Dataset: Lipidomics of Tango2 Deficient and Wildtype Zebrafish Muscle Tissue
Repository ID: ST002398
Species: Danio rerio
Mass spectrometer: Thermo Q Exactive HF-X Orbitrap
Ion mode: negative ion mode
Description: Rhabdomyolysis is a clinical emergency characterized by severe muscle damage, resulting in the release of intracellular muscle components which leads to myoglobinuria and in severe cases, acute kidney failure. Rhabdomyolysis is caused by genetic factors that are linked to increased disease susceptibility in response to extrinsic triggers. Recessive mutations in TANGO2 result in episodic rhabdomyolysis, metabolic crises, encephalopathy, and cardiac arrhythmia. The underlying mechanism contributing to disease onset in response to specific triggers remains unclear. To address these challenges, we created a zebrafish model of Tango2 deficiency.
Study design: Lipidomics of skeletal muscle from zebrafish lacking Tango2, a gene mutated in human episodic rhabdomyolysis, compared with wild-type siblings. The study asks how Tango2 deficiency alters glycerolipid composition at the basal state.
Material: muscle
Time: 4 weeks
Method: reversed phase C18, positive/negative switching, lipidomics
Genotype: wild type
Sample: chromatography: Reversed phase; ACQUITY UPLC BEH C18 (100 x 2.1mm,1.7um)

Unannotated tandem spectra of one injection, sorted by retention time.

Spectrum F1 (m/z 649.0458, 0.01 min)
# Peak m/z  int
143.152  1
152.961  1
163.949  1
170.026  1
213.015  3
215.189  20
228.113  1
307.249  1
341.096  1
383.835  1
387.023  2
435.023  19
447.466  2
521.024  2
549.537  1
580.050  2
629.042  3
649.047  100

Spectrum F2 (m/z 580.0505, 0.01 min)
# Peak m/z  int
60.922  2
194.038  1
222.741  1
347.030  1
367.036  10
491.051  1
559.034  2
560.048  2
580.050  100

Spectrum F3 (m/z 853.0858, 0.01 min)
# Peak m/z  int
130.861  14
181.107  15
218.933  69
246.857  15
460.380  17
853.090  100

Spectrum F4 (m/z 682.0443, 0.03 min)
# Peak m/z  int
92.995  5
95.002  4
125.932  4
143.011  18
213.015  43
218.118  28
229.010  8
239.012  7
403.033  4
453.033  100
458.079  4
584.071  5
650.061  7
682.044  47

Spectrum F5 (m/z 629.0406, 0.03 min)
# Peak m/z  int
60.898  1
60.920  2
71.082  2
79.945  1
138.081  1
340.315  1
609.030  2
611.745  2
629.040  100

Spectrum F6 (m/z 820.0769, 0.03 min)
# Peak m/z  int
60.919  36
291.749  14
460.477  14
574.225  18
820.078  100

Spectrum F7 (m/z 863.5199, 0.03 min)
# Peak m/z  int
60.919  96
111.035  43
187.049  46
213.016  100
702.975  68

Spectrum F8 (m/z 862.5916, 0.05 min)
# Peak m/z  int
60.920  100
72.887  48
88.901  50
97.939  45
142.119  43
213.015  94
301.711  70
546.470  51
779.952  51

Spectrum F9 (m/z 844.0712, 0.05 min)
# Peak m/z  int
60.918  100
84.118  39
382.440  46
402.485  45
538.959  45
702.375  70

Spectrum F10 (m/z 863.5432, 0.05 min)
# Peak m/z  int
60.919  63
60.922  97
105.077  44
213.015  100
406.395  57
493.507  48
619.952  51
702.427  66

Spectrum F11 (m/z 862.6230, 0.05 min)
# Peak m/z  int
193.008  10
213.015  100
218.146  4
218.172  4
257.007  3
327.006  4
347.012  15
367.018  21
385.010  3
387.025  11
405.015  5
407.030  5
434.025  10
435.023  31
580.049  13
629.042  3
649.050  5
650.056  6
682.037  4

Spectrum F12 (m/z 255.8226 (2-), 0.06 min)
# Peak m/z  int
201.835  2
217.850  2
218.145  2
219.846  100
255.823  2

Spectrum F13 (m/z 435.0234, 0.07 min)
# Peak m/z  int
98.116  1
171.199  1
228.910  1
327.008  3
347.012  2
349.896  1
395.013  1
415.016  2
435.023  100

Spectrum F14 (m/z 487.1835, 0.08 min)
# Peak m/z  int
73.040  89
85.040  8
173.057  9
219.094  25
259.107  100
487.183  60

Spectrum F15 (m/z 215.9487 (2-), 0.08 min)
# Peak m/z  int
61.987  2
122.894  2
125.873  100
126.880  8
157.863  29
170.871  4
170.886  1
172.992  2
219.069  1
219.095  2

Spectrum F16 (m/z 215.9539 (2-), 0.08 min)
# Peak m/z  int
60.760  1
61.987  2
122.893  1
125.873  100
126.881  7
157.863  28
170.871  4
172.993  1
199.851  1

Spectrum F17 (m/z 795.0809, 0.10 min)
# Peak m/z  int
60.928  70
213.905  28
228.053  31
281.859  28
420.913  30
556.419  28
710.384  58
710.530  73
789.774  29
795.076  100

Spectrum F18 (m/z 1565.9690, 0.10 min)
# Peak m/z  int
110.222  30
124.999  27
133.473  31
219.365  100
219.390  66
327.619  32
596.332  31
680.648  34
1313.047  37

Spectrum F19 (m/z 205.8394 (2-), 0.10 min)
# Peak m/z  int
118.992  1
123.877  2
125.873  100
157.863  25
160.842  29
161.850  28
162.983  3
205.841  3
215.968  3
215.995  2
223.840  1

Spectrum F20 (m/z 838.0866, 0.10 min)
# Peak m/z  int
60.915  53
60.919  83
65.007  34
126.944  39
166.156  45
205.872  38
256.835  37
333.118  40
348.374  41
377.266  39
838.088  100

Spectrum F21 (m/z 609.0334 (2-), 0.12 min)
# Peak m/z  int
55.803  4
60.602  9
63.017  5
64.360  5
130.232  5
144.738  4
206.198  4
206.342  5
218.035  12
218.061  20
238.429  5
252.226  5
328.457  5
361.956  5
609.033  100

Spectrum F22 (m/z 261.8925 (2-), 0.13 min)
# Peak m/z  int
60.565  6
64.109  3
87.821  3
99.925  15
108.336  3
108.792  4
153.868  15
160.842  90
162.839  6
168.446  4
184.876  4
202.887  10
210.893  11
219.104  13
219.129  7
219.846  100
220.854  7
223.839  68
224.908  6
225.799  14
225.837  12
228.902  21
242.920  19
243.811  13
246.869  45
261.893  57
279.857  19

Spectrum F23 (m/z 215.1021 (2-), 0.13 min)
# Peak m/z  int
60.566  2
61.987  1
78.918  1
89.525  1
122.894  2
125.873  100
126.880  7
128.995  2
153.127  2
157.863  33
159.043  1
166.992  3
170.870  4
170.942  1
182.859  11
194.988  6
195.005  2
197.118  2
197.730  1
219.120  4
219.743  1

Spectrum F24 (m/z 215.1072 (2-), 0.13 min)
# Peak m/z  int
54.467  1
60.565  1
122.894  3
125.873  100
126.880  7
128.995  2
153.127  1
157.863  30
159.042  2
166.992  2
170.870  4
182.860  8
194.989  5
195.006  1
219.106  4

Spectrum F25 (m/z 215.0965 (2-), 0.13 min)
# Peak m/z  int
60.563  2
78.918  1
116.996  1
122.894  2
123.901  1
125.873  100
126.880  7
128.995  2
153.128  1
157.863  29
159.042  2
166.992  2
170.871  4
182.860  7
186.898  1
194.988  4
197.118  2
219.109  3

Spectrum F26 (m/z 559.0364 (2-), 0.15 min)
# Peak m/z  int
52.317  2
61.393  2
84.837  2
93.883  2
166.589  2
219.016  9
312.384  2
393.703  2
559.037  100

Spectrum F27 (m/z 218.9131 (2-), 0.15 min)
# Peak m/z  int
60.566  13
61.987  24
127.869  28
128.870  23
129.867  40
154.993  14
160.842  42
170.986  13
172.883  17
174.990  100
175.037  25
178.992  24
184.877  29
198.982  30
199.000  22
201.835  65
201.880  26
202.887  36

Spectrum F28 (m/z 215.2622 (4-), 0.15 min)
# Peak m/z  int
122.893  2
125.873  100
126.881  4
157.863  22
170.870  5
182.859  5
194.987  2
219.106  3

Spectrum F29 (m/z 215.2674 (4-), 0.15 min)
# Peak m/z  int
122.893  2
125.872  100
126.880  3
157.863  28
166.993  2
170.871  3
182.860  4
186.898  1
194.987  2
219.105  3

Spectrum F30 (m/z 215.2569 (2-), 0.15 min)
# Peak m/z  int
78.918  1
122.893  3
125.872  100
126.880  8
141.912  1
153.127  1
157.863  27
166.992  2
170.870  3
182.858  4
186.897  2
194.987  2
219.082  1
219.107  2

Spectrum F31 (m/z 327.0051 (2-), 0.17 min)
# Peak m/z  int
60.923  3
60.927  3
66.170  2
93.435  2
147.184  2
163.000  2
178.861  2
199.851  2
225.370  2
278.990  2
286.992  10
291.162  2
301.560  2
301.655  8
307.001  22
327.006  100

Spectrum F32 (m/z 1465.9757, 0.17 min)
# Peak m/z  int
219.062  100
301.709  26

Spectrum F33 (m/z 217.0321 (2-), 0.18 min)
# Peak m/z  int
50.723  2
56.686  1
60.568  2
61.987  6
83.715  2
100.961  2
125.873  10
126.873  6
127.870  100
128.877  7
140.900  2
145.026  11
156.894  6
159.860  27
170.887  5
172.867  5
172.993  20
181.898  6
184.858  3
197.004  3
199.883  2
219.044  3
219.070  5

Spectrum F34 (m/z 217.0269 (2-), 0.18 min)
# Peak m/z  int
57.030  1
60.623  2
60.626  2
61.987  6
68.995  3
80.916  2
83.902  2
84.365  2
124.420  2
124.891  2
125.872  9
126.873  5
127.870  100
128.877  8
140.900  3
145.027  10
155.887  3
156.895  5
157.864  2
159.860  29
170.887  4
172.868  4
172.993  19
173.059  2
181.898  5
184.859  2
189.014  2
197.004  2

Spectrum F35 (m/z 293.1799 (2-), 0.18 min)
# Peak m/z  int
60.622  3
96.959  47
164.836  3
209.779  1
217.505  10
244.985  2
252.988  2
272.995  3
293.180  100

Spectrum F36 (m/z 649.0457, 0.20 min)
# Peak m/z  int
60.919  2
60.922  1
107.978  1
173.087  1
176.836  1
188.861  1
213.015  1
224.908  1
347.013  2
367.020  2
387.025  2
435.023  14
501.015  1
521.022  2
580.054  2
597.659  1
629.038  3
649.047  100

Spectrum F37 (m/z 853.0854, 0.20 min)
# Peak m/z  int
215.189  100
225.117  6
290.087  8
379.017  7
621.593  7
773.399  7
853.081  59

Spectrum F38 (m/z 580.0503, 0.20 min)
# Peak m/z  int
218.924  3
218.950  2
243.191  1
367.035  10
426.921  1
467.422  1
491.047  1
559.035  1
560.038  2
580.050  100

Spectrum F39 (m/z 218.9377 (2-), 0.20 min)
# Peak m/z  int
61.987  39
127.869  45
128.870  42
129.867  100
160.841  76
161.856  25
170.988  21
174.990  98
175.037  30
178.993  32
184.876  26
190.992  19
198.982  37
199.000  19
201.835  77
201.879  25
202.887  32

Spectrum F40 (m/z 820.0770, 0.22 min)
# Peak m/z  int
60.925  15
100.998  7
103.974  8
215.048  100
215.074  29
350.959  9
710.027  10
820.077  64

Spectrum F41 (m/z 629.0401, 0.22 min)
# Peak m/z  int
72.942  1
218.116  6
218.142  3
309.758  1
412.407  2
481.002  2
521.022  2
569.848  2
609.035  3
629.039  100

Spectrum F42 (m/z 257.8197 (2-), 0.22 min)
# Peak m/z  int
60.921  1
203.832  1
219.846  48
221.843  100
257.822  3

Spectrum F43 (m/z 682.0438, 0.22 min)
# Peak m/z  int
60.916  6
60.920  8
92.994  4
143.011  23
213.015  33
380.002  4
453.034  100
539.710  4
650.051  10
682.044  55

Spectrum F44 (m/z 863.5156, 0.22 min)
# Peak m/z  int
60.918  100
71.903  34
76.056  35
123.880  38
213.015  57
304.880  35
435.015  42
538.740  45
660.637  45
702.696  50

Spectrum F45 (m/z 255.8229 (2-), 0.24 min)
# Peak m/z  int
217.850  2
219.846  100
255.823  2

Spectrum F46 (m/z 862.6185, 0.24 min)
# Peak m/z  int
60.919  93
168.928  46
213.015  100
255.317  45
702.387  87

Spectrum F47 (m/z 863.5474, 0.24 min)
# Peak m/z  int
60.920  100
60.923  41
143.984  32
201.159  36
213.015  71
520.222  35
602.093  32
702.319  78

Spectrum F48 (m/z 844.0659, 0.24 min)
# Peak m/z  int
60.917  100
96.875  43
97.104  42
152.873  48
352.123  56
429.037  55
702.326  96
702.450  52

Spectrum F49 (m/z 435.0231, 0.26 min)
# Peak m/z  int
170.134  1
204.916  1
327.007  3
347.012  2
367.019  1
415.015  2
435.023  100

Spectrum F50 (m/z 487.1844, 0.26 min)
# Peak m/z  int
73.040  92
80.091  6
85.040  10
219.079  24
259.107  100
392.373  7
404.879  9
487.184  72

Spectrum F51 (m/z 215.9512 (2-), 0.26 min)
# Peak m/z  int
61.987  1
122.893  2
125.873  100
126.881  8
157.863  29
170.871  4
172.993  1
219.095  2
